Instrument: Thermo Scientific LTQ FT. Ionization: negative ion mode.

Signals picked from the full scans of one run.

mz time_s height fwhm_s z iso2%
827.541 4661 9.9e3 33 1 -
657.352 4661 8.3e3 28 - -
1015.508 4661 8.2e3 24 1 107
998.577 4661 7.8e3 33 1 21
565.344 4661 6.9e3 28 1 -
909.528 4661 6.6e3 33 1 -
734.481 4661 4.4e3 39 1 -
671.336 4661 4.0e3 28 1 -
955.533 4661 3.6e3 28 1 -
723.501 4661 3.3e3 16 1 -
653.325 4661 2.5e3 26 1 -
776.563 4661 2.3e3 26 - -
800.549 4661 2.1e3 37 - -
780.485 4661 2.0e3 154 - -
989.539 4661 2.0e3 33 - -
463.275 4663 4.7e3 33 - -
765.561 4663 4.0e3 30 1 -
579.396 4663 3.7e3 26 - -
449.314 4663 3.6e3 150 - -
1066.555 4663 2.8e3 33 1 -
537.349 4663 2.2e3 28 - -
523.333 4663 2.0e3 22 - -
407.267 4663 2.0e3 22 - -
597.317 4663 1.8e3 20 - -
593.358 4665 1.2e4 30 1 11
505.377 4665 6.3e3 152 - -
277.218 4665 4.5e3 28 - -
397.136 4665 4.2e3 30 - -
668.418 4665 1.9e3 24 - -
583.354 4667 4.8e3 26 - -
658.356 4667 3.0e3 20 - -
743.556 4667 2.5e3 26 - -
831.628 4667 1.9e3 28 - -
814.648 4667 1.8e3 26 - -
1117.564 4669 2.0e4 28 1 19
621.323 4669 7.8e3 14 1 31
775.543 4669 3.8e3 39 - -
583.330 4669 3.3e3 16 1 -
601.341 4669 3.2e3 8 - -
409.224 4669 2.9e3 10 - -
758.513 4669 2.6e3 22 - -
1107.535 4669 2.3e3 28 1 -
648.341 4669 2.1e3 12 - -
816.507 4669 1.9e3 35 - -
715.595 4669 1.8e3 33 - -
1039.547 4671 1.1e4 28 - -
1065.548 4671 4.3e3 26 - -
647.267 4671 3.6e3 12 - -
894.525 4671 3.5e3 37 - -
1089.509 4671 2.8e3 14 - -
723.558 4673 9.2e3 14 1 -
806.501 4673 4.3e3 39 - -
1185.550 4673 3.3e3 28 - -
1033.854 4675 5.3e3 13 1 53
805.318 4675 5.0e3 14 1 61
749.557 4675 4.3e3 10 - -
162.954 4675 3.6e3 10 - -
1223.544 4677 8.4e3 16 1 80
1284.697 4677 7.6e3 22 1 24
1061.655 4677 4.8e3 29 - -
1013.547 4677 2.7e3 31 - -
799.538 4677 2.2e3 11 - -
932.513 4681 1.7e4 27 1 72
1000.500 4681 3.5e3 21 - -
1002.499 4681 2.4e3 25 1 -
160.957 4684 9.8e3 119 - -
757.321 4686 1.3e4 128 1 75
755.360 4686 4.3e3 107 - -
833.340 4686 4.0e3 125 - -
1062.659 4686 3.1e3 25 - -
1136.572 4688 5.7e3 56 - -
697.300 4688 2.7e3 121 - -
1052.302 4688 2.6e3 81 - -
1095.578 4690 3.8e3 54 - -
839.504 4693 3.8e3 52 1 -
611.411 4693 3.8e3 62 - -
1027.591 4695 1.6e4 54 1 -
689.429 4695 5.5e3 49 - -
1133.570 4698 1.1e4 56 1 77
795.406 4698 1.0e4 56 1 57
680.962 4698 7.3e3 36 - -
913.597 4698 7.2e3 56 1 18
924.549 4698 3.4e3 51 1 -
1262.712 4698 3.3e3 51 1 -
950.577 4698 3.0e3 56 - -
1137.570 4698 2.4e3 56 1 -
504.850 4698 2.2e3 43 - -
744.958 4700 3.9e3 43 - -
833.364 4700 1.8e3 17 - -
500.855 4700 1.8e3 31 - -
502.853 4707 3.1e3 42 - -
1029.598 4710 3.0e3 68 - -
1096.584 4710 2.5e3 46 - -
949.574 4712 5.8e3 63 - -
1201.559 4712 3.6e3 56 1 79
951.573 4712 2.3e3 51 - -
1321.666 4712 2.0e3 69 1 -
337.206 4715 3.4e3 14 - -
690.432 4717 2.0e3 53 - -
678.402 4719 2.4e3 88 - -
